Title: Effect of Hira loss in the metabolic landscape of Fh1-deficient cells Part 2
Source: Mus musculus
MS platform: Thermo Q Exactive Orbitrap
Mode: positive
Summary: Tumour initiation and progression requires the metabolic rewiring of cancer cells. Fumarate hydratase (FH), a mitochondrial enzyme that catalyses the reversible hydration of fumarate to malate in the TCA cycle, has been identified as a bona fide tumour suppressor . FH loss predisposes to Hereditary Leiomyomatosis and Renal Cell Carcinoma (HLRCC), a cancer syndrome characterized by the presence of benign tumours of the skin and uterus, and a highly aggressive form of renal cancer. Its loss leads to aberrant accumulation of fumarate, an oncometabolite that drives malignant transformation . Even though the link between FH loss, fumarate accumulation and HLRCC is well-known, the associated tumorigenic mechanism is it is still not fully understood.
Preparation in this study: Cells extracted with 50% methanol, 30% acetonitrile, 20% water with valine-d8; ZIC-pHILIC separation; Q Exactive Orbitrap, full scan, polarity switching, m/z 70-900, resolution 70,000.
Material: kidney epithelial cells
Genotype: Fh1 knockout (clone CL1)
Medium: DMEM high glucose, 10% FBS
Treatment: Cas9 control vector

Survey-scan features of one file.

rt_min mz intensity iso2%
12.09 116.107 1.5e5 -
12.09 828.088 1.3e5 -
12.09 172.133 1.2e5 -
12.12 186.076 1.2e6 -
12.12 138.055 7.5e5 -
12.12 104.111 6.3e5 -
12.12 144.065 3.7e5 -
12.12 142.026 3.1e5 -
12.12 357.055 2.7e5 -
12.12 710.077 2.3e5 -
12.12 709.935 2.0e5 -
12.12 168.065 1.7e5 -
12.12 233.042 1.6e5 -
12.12 231.026 1.3e5 -
12.14 709.790 2.7e5 -
12.14 814.239 2.0e5 -
12.14 209.059 1.2e5 -
12.16 144.982 1.1e6 -
12.16 146.980 4.9e5 -
12.16 221.077 2.5e5 -
12.16 653.785 1.3e5 -
12.18 196.961 6.5e5 -
12.18 116.011 4.0e5 -
12.18 507.918 2.7e5 -
12.18 409.941 2.6e5 -
12.18 294.938 2.4e5 -
12.18 311.964 2.1e5 -
12.18 605.895 2.1e5 -
12.18 357.934 1.7e5 -
12.18 213.987 1.5e5 -
12.18 703.872 1.3e5 -
12.18 588.868 1.2e5 -
12.20 392.915 2.8e5 -
12.20 490.892 1.6e5 -
12.24 336.894 9.5e5 -
12.24 268.103 1.8e5 -
12.24 400.900 1.6e5 -
12.24 573.819 1.3e5 -
12.26 248.087 3.1e5 -
12.26 353.920 2.2e5 -
12.28 223.075 8.0e5 -
12.30 338.076 5.7e5 -
12.30 556.793 1.2e5 -
12.32 433.887 7.5e5 -
12.32 706.655 3.5e5 -
12.32 417.860 1.4e5 -
12.34 549.399 1.9e5 -
12.34 658.741 1.5e5 -
12.34 630.319 1.3e5 -
12.34 514.837 1.2e5 -
12.37 139.098 1.9e5 -
12.39 145.049 1.5e5 -
12.39 260.053 1.2e5 -
12.41 705.939 1.0e6 -
12.41 706.368 9.8e5 -
12.41 205.082 7.8e5 -
12.41 830.694 3.6e5 -
12.41 823.595 3.3e5 -
12.41 276.155 2.4e5 -
12.41 549.287 1.5e5 -
12.41 823.260 1.2e5 -
12.43 163.098 1.3e5 -
12.45 122.071 6.8e5 -
12.45 144.048 3.7e5 -
12.45 618.574 3.5e5 -
12.45 263.052 2.1e5 -
12.45 140.082 1.3e5 -
12.47 109.028 3.3e5 -
12.47 766.950 1.8e5 -
12.49 438.842 1.1e6 -
12.49 414.884 4.4e5 -
12.51 767.336 3.5e5 -
12.51 260.197 3.3e5 -
12.51 767.412 2.4e5 -
12.53 142.948 3.9e5 -
12.53 258.662 3.5e5 -
12.53 460.824 2.9e5 -
12.53 430.862 1.8e5 -
12.56 617.697 7.6e5 -
12.58 767.490 2.3e5 -
12.58 358.876 1.8e5 -
12.60 191.066 1.2e6 -
12.60 243.026 7.7e5 -
12.60 283.019 5.9e5 -
12.60 261.037 5.7e5 -
12.60 330.073 3.2e5 -
12.60 171.005 3.2e5 -
12.60 130.086 2.8e5 -
12.60 213.048 2.2e5 -
12.60 147.113 2.0e5 -
12.60 134.045 1.9e5 -
12.60 839.447 1.7e5 -
12.60 313.029 1.5e5 -
12.60 240.925 1.5e5 -
12.62 158.081 1.8e5 -
12.64 228.123 2.2e5 -
12.66 830.863 6.9e5 -
12.66 831.447 4.4e5 -
12.66 824.095 1.8e5 -
12.66 720.221 1.8e5 -
12.66 212.124 1.4e5 -
12.68 273.037 4.7e5 -
12.68 706.982 1.6e5 -
12.68 202.180 1.2e5 -
12.70 313.111 1.2e6 -
12.70 830.946 9.9e5 -
12.70 618.449 6.0e5 -
12.70 705.796 5.7e5 -
12.70 502.217 3.6e5 -
12.70 767.027 2.5e5 -
12.70 212.112 1.8e5 -
12.70 620.072 1.5e5 -
12.72 246.108 1.2e6 -
12.72 581.252 5.7e5 -
12.72 292.127 3.8e5 -
12.72 484.276 2.8e5 -
12.72 879.164 2.4e5 -
12.72 823.427 2.3e5 -
12.72 618.699 1.7e5 -
12.72 830.694 1.7e5 -
12.72 365.207 1.6e5 -
12.72 502.986 1.5e5 -
12.72 603.235 1.4e5 -
12.72 620.197 1.3e5 -
12.75 857.184 9.4e5 11
12.75 706.511 6.6e5 -
12.75 567.062 4.2e5 -
12.75 767.105 3.7e5 -
12.75 243.109 3.7e5 -
12.75 823.929 3.0e5 -
12.75 831.528 3.0e5 -
12.75 212.011 2.2e5 -
12.75 245.124 1.8e5 -
12.75 305.159 1.6e5 -
12.75 125.107 1.3e5 -
12.77 831.029 1.2e6 -
12.77 831.113 1.1e6 -
12.77 706.798 1.9e5 -
12.77 411.089 1.5e5 -
12.77 224.128 1.2e5 -
12.77 687.020 1.2e5 -
12.79 205.155 1.2e6 -
12.79 589.044 7.9e5 -
12.79 98.984 7.5e5 -
12.79 665.039 3.7e5 -
12.79 831.615 1.9e5 -
12.79 710.077 1.9e5 -
12.79 134.117 1.4e5 -
12.81 831.363 5.5e5 -
12.81 100.112 1.8e5 -
12.81 611.025 1.7e5 -
12.81 433.070 1.2e5 -
12.83 186.016 3.3e5 -
12.83 767.335 2.3e5 -
12.83 426.991 1.2e5 -
12.85 177.050 3.5e5 -
12.85 206.152 3.0e5 -
12.85 134.045 2.8e5 -
12.87 654.185 3.8e5 -
12.87 328.595 2.4e5 -
12.89 427.095 5.9e5 -
12.89 364.065 3.3e5 -
12.89 212.177 2.1e5 -
12.89 709.933 1.3e5 -
12.91 830.778 5.1e5 -
12.91 212.181 2.2e5 -
12.91 303.047 2.1e5 -
12.91 767.567 1.9e5 -
12.91 766.949 1.5e5 -
12.93 831.279 9.0e5 -
12.93 176.037 6.2e5 -
12.93 525.029 4.5e5 -
12.93 529.969 4.4e5 -
12.93 725.925 3.4e5 -
12.93 212.125 2.7e5 -
12.93 627.947 2.5e5 -
12.93 168.069 1.2e5 -
12.95 570.999 6.4e5 19
12.95 288.253 3.7e5 -
12.95 605.979 3.0e5 -
12.95 274.014 3.0e5 -
12.95 710.219 1.6e5 -
12.95 167.107 1.2e5 -
12.98 213.094 5.9e5 -
13.00 98.984 9.1e5 -
13.00 225.016 7.7e5 -
13.00 127.039 7.3e5 -
13.00 261.037 6.9e5 -
13.00 243.026 6.0e5 -
13.00 278.063 5.9e5 -
13.00 283.019 5.6e5 -
13.00 768.032 4.1e5 -
13.00 719.090 2.2e5 -
13.00 347.149 1.7e5 -
13.00 831.697 1.6e5 -
13.00 715.226 1.5e5 -
13.00 521.066 1.4e5 -
13.00 374.106 1.4e5 -
13.02 247.094 1.0e6 -
13.02 212.106 7.6e5 -
13.02 400.244 4.4e5 -
13.02 767.258 2.9e5 -
13.02 196.080 2.6e5 -
13.02 207.005 2.2e5 -
13.02 790.012 1.5e5 -
13.02 458.182 1.2e5 -
13.04 744.082 1.0e6 -
13.04 442.146 5.0e5 -
13.04 212.081 4.1e5 -
13.04 212.071 1.5e5 -
13.04 747.908 1.4e5 -
13.06 212.087 8.4e5 -
13.06 257.149 3.0e5 -
13.06 277.103 2.9e5 -
13.06 212.078 2.6e5 -
13.06 372.545 2.4e5 -
13.06 780.065 1.7e5 -
13.06 329.159 1.2e5 -
13.08 258.110 1.3e6 -
13.08 132.077 1.2e6 -
13.08 148.060 2.2e5 -
13.08 827.526 1.5e5 -
13.10 175.144 6.9e5 -
13.10 335.090 1.4e5 -
13.10 703.955 1.2e5 -
13.12 529.987 9.7e5 -
13.23 98.984 7.5e5 -
13.23 659.902 2.5e5 -
13.25 404.025 4.3e5 -
13.25 340.081 1.8e5 -
13.25 713.308 1.4e5 -
13.27 330.073 1.9e5 -
13.29 282.002 1.4e5 -
13.31 260.020 1.1e6 -
13.31 857.269 3.5e5 -
13.31 745.033 2.9e5 -
13.31 202.017 2.6e5 -
13.31 212.009 1.9e5 -
13.31 157.097 1.8e5 -
13.31 220.027 1.3e5 -
13.31 275.258 1.2e5 -
13.33 449.126 5.6e5 -
13.33 375.223 4.8e5 -
13.33 221.011 3.4e5 -
13.33 192.032 1.7e5 -
13.33 164.128 1.4e5 -
13.35 188.176 7.8e5 -
13.35 635.141 6.5e5 -
13.35 857.570 2.4e5 -
13.35 212.066 2.0e5 -
13.37 188.116 5.3e5 -
13.37 315.158 4.9e5 -
13.37 779.791 4.5e5 -
13.37 659.747 3.5e5 -
13.37 86.060 3.5e5 -
13.37 857.369 2.5e5 -
13.37 746.098 2.2e5 -
13.37 191.110 1.6e5 -
13.37 210.170 1.4e5 -
13.39 659.978 4.1e5 -
13.39 715.144 3.6e5 -
13.39 714.391 3.5e5 -
13.39 779.245 3.0e5 -
13.39 590.089 3.0e5 -
13.39 519.179 2.5e5 -
13.39 857.169 1.9e5 -
13.39 382.200 1.3e5 -
13.41 779.518 8.3e5 -
13.41 714.976 8.0e5 -
13.41 277.103 6.0e5 -
13.41 444.031 2.3e5 -
13.41 259.092 1.4e5 -
13.41 709.885 1.3e5 -
13.44 142.948 3.1e5 -
13.44 556.138 3.0e5 -
13.44 831.446 2.7e5 -
13.44 857.469 2.6e5 -
13.44 660.056 1.7e5 -
13.46 355.019 2.0e5 -
13.48 212.130 1.6e5 -
13.48 474.175 1.2e5 -
13.52 245.077 5.9e5 -
13.52 659.901 2.8e5 -
13.52 285.069 2.7e5 -
13.52 190.972 2.5e5 -
13.52 780.064 2.3e5 -
13.52 364.203 2.0e5 -
13.54 98.984 7.3e5 -
13.54 168.990 3.8e5 -
13.56 249.072 8.0e5 -
13.56 715.059 4.6e5 -
13.56 271.053 1.7e5 -
13.56 187.000 1.4e5 -
13.56 137.983 1.4e5 -
13.56 183.965 1.4e5 -
13.58 714.893 1.1e6 -
13.58 830.947 3.9e5 -
13.58 142.939 3.4e5 -
13.58 857.669 3.0e5 -
13.58 659.593 2.5e5 -
13.58 262.888 1.8e5 -
13.58 612.837 1.3e5 -
13.62 779.336 5.3e5 -
13.65 779.882 4.3e5 -
13.65 214.647 2.0e5 -
13.65 160.076 1.8e5 -
13.65 780.156 1.3e5 -
13.67 714.475 7.6e5 -
13.67 779.700 6.6e5 -
13.67 659.823 4.0e5 -
13.67 659.671 3.0e5 -
13.67 660.132 1.7e5 -
13.67 857.168 1.5e5 -
13.69 779.427 6.1e5 -
13.69 835.415 1.1e5 -
13.71 295.059 5.4e5 -
13.71 714.307 1.2e5 -
13.73 779.609 9.6e5 -
13.73 702.898 1.2e5 -
13.75 506.958 6.7e5 -
13.77 714.558 1.3e6 -
13.77 369.249 1.0e6 -
13.79 185.128 3.9e5 -
13.79 779.974 2.7e5 -
13.79 528.940 2.2e5 -
13.79 715.226 1.6e5 -
13.79 466.013 1.3e5 -
13.79 547.971 1.3e5 -
13.81 444.031 6.8e5 -
13.81 857.469 2.6e5 -
13.81 793.445 1.7e5 -
13.84 403.232 8.6e5 -
13.86 179.128 8.3e5 -
13.86 606.084 2.0e5 -
13.88 254.033 1.4e5 -
13.92 212.128 1.6e5 -
13.92 755.853 1.5e5 -
13.94 212.061 1.4e5 -
13.98 348.028 1.3e5 -
14.00 884.631 1.4e5 -
14.05 243.158 4.7e5 -
14.05 372.035 3.8e5 -
14.07 793.646 1.6e5 -
14.09 464.081 7.3e5 -
14.09 137.065 2.6e5 -
14.09 618.323 1.7e5 -
14.11 137.064 3.6e5 -
14.11 342.202 2.2e5 -
14.11 306.075 1.4e5 -
14.13 483.992 9.0e5 -
14.13 835.309 1.9e5 -
14.13 618.197 1.9e5 -
14.13 137.026 1.9e5 -
14.13 468.066 1.4e5 -
14.13 174.124 1.3e5 -
14.13 212.065 1.2e5 -
14.13 793.498 1.2e5 -
14.15 635.189 5.5e5 -
14.15 137.078 2.0e5 -
14.15 137.086 1.8e5 -
14.15 506.296 1.3e5 -
14.15 212.061 1.3e5 -
14.15 847.194 1.2e5 -
14.17 659.979 2.3e5 -
14.17 881.663 2.1e5 -
14.17 706.225 1.8e5 -
14.17 125.071 1.2e5 -
14.19 566.043 1.8e5 -
14.19 755.757 1.1e5 -
14.21 98.984 8.7e5 -
14.21 831.364 2.8e5 -
14.21 779.884 1.9e5 -
14.21 94.065 1.7e5 -
14.21 450.233 1.2e5 -
14.23 137.075 3.6e5 -
14.23 793.546 1.6e5 -
14.26 137.087 1.8e5 -
14.26 505.975 1.7e5 -
14.28 98.984 7.4e5 -
14.28 313.176 2.2e5 -
14.28 715.146 1.7e5 -
14.28 793.699 1.4e5 -
14.28 793.493 1.3e5 -
14.30 881.553 2.2e5 -
14.30 212.081 2.1e5 -
14.30 715.060 1.6e5 -
14.30 835.257 1.3e5 -
14.34 857.369 1.4e5 -
14.34 401.247 1.4e5 -
14.36 250.038 7.2e5 -
14.36 133.097 7.1e5 -
14.36 212.181 1.4e5 -
14.36 115.087 1.3e5 -
14.38 603.023 8.0e5 -
14.38 116.071 5.1e5 -
14.38 186.124 2.3e5 -
14.40 405.009 8.7e5 -
14.40 255.097 6.3e5 -
14.40 422.036 4.4e5 -
14.40 581.041 3.3e5 -
